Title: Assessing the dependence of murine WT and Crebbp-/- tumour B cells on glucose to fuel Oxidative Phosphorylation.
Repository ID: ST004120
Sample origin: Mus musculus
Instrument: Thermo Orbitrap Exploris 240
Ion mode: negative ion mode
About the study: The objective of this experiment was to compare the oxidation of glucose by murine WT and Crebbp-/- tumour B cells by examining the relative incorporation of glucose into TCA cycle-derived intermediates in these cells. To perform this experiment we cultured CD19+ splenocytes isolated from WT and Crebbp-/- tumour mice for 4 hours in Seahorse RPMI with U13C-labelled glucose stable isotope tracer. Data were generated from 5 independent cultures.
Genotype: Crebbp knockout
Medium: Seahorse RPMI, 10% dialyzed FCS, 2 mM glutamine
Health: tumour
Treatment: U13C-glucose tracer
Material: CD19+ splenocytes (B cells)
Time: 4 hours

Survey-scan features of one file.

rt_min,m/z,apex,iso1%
15.11,774.750,2.0e5,79
15.11,91.040,1.4e5,-
15.11,200.957,1.2e5,-
15.11,171.960,1.1e5,-
15.11,100.004,9.3e4,-
15.12,376.907,5.7e5,-
15.12,648.118,3.4e5,-
15.12,816.083,3.4e5,-
15.12,256.927,3.2e5,-
15.12,293.920,3.0e5,-
15.12,732.427,2.7e5,-
15.12,392.855,2.4e5,-
15.12,878.209,2.4e5,-
15.12,291.895,2.1e5,-
15.12,473.859,2.0e5,-
15.12,228.919,1.8e5,-
15.12,527.330,1.8e5,-
15.12,803.403,1.6e5,-
15.12,266.929,1.6e5,-
15.12,228.979,1.5e5,-
15.12,110.216,1.2e5,-
15.12,162.989,9.5e4,-
15.14,813.734,6.6e5,-
15.14,655.290,4.9e5,45
15.14,315.402,4.3e5,42
15.14,100.218,3.5e5,-
15.14,800.771,3.3e5,-
15.14,602.307,3.2e5,-
15.14,186.972,3.0e5,-
15.14,82.975,2.9e5,-
15.14,71.011,2.9e5,-
15.14,739.428,2.8e5,136
15.14,102.990,2.5e5,-
15.14,684.108,2.3e5,-
15.14,306.922,2.2e5,-
15.14,710.116,2.1e5,-
15.14,70.311,2.1e5,-
15.14,277.925,1.9e5,-
15.14,282.940,1.9e5,-
15.14,262.907,1.7e5,-
